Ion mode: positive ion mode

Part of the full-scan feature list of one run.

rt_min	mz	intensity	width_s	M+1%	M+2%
15.43	651.674	2.6e1	5	-	-
15.43	484.488	2.4e1	4	-	-
15.44	145.956	4.8e1	4	-	-
15.44	539.538	3.1e1	10	-	-
15.44	511.512	2.7e1	3	-	-
15.44	617.586	2.6e1	6	-	-
15.44	103.961	1.7e1	9	-	-
15.44	641.604	1.7e1	4	-	-
15.44	136.027	1.3e1	7	-	-
15.45	223.990	5.3e1	7	-	-
15.45	114.016	3.0e1	13	-	-
15.45	621.628	2.8e1	4	-	-
15.45	670.631	2.2e1	5	-	-
15.45	113.966	1.5e1	8	-	-
15.45	183.964	1.3e1	5	-	-
15.45	465.409	9.5e0	4	-	-
15.46	565.558	3.7e1	8	-	-
15.46	648.660	3.3e1	4	-	-
15.46	676.669	3.0e1	4	-	-
15.46	528.545	1.8e1	5	-	-
15.46	285.910	1.4e1	5	-	-
15.46	137.967	1.3e1	8	-	-
15.46	613.550	1.0e1	5	-	-
15.46	571.609	9.5e0	5	-	-
15.47	595.596	3.2e1	2	-	-
15.47	506.471	2.5e1	4	-	-
15.47	156.990	2.1e1	7	-	-
15.47	182.191	2.0e1	16	-	-
15.47	589.545	1.9e1	2	-	-
15.47	647.622	1.8e1	3	-	-
15.47	518.466	1.6e1	4	-	-
15.47	470.467	1.6e1	2	-	-
15.47	452.386	1.2e1	5	-	-
15.47	710.692	1.1e1	4	-	-
15.47	217.109	9.0e0	4	-	-
15.48	138.981	4.3e1	13	-	-
15.48	241.895	2.5e1	5	-	-
15.48	633.626	1.8e1	5	-	-
15.48	336.326	1.1e1	4	-	-
15.48	568.581	5.1e1	4	-	-
15.48	632.607	4.7e1	7	56	-
15.48	245.886	4.6e1	8	-	-
15.48	588.552	4.5e1	6	-	-
15.48	165.996	3.5e1	4	-	-
15.48	652.665	3.2e1	3	-	-
15.48	535.507	2.5e1	3	-	-
15.48	643.603	2.2e1	4	-	-
15.48	715.213	1.8e1	2	-	-
15.48	492.464	1.8e1	6	-	-
15.49	608.616	5.0e1	6	-	-
15.49	607.609	3.0e1	5	-	-
15.49	117.963	2.3e1	6	-	-
15.49	527.536	2.2e1	9	-	-
15.49	207.019	1.2e1	5	-	-
15.49	170.100	1.0e1	5	-	-
15.50	602.566	5.4e1	6	-	-
15.50	574.545	3.8e1	8	-	-
15.50	644.616	3.4e1	9	-	-
15.50	630.597	3.4e1	10	-	-
15.50	607.599	3.2e1	4	-	-
15.50	509.499	2.3e1	6	-	-
15.50	649.649	2.2e1	8	-	-
15.50	519.476	1.6e1	5	-	-
15.50	113.520	1.1e1	4	-	-
15.51	554.574	5.2e1	6	-	-
15.51	610.625	4.6e1	10	-	-
15.51	646.638	4.2e1	4	-	-
15.51	547.504	2.3e1	13	-	-
15.51	626.621	2.2e1	4	-	-
15.51	675.655	1.8e1	4	-	-
15.51	357.253	1.3e1	3	-	-
15.52	142.994	3.9e1	12	-	-
15.52	508.496	3.8e1	7	-	-
15.52	523.515	2.5e1	9	-	-
15.52	570.610	1.9e1	6	-	-
15.53	604.579	4.8e1	9	-	-
15.53	563.542	3.0e1	4	-	-
15.53	635.628	2.8e1	4	-	-
15.53	553.544	2.5e1	7	-	-
15.53	136.023	1.4e1	5	-	-
15.53	618.600	5.0e1	8	-	-
15.53	526.545	4.5e1	6	-	-
15.53	504.458	1.6e1	6	-	-
15.53	543.569	1.4e1	5	-	-
15.53	456.471	1.1e1	5	-	-
15.54	676.679	3.5e1	7	-	-
15.54	664.676	3.0e1	7	-	-
15.54	623.645	2.6e1	3	-	-
15.54	103.958	2.4e1	6	-	-
15.54	429.317	2.1e1	6	-	-
15.54	167.987	1.6e1	6	-	-
15.55	524.527	5.5e1	4	-	-
15.55	115.967	4.3e1	17	-	-
15.55	704.699	3.3e1	9	-	-
15.55	570.461	1.9e1	4	-	-
15.55	472.488	1.4e1	3	-	-
15.55	512.423	1.4e1	4	-	-
15.55	513.524	1.4e1	6	-	-
15.56	186.981	4.6e1	5	-	-
15.56	591.567	3.0e1	7	-	-
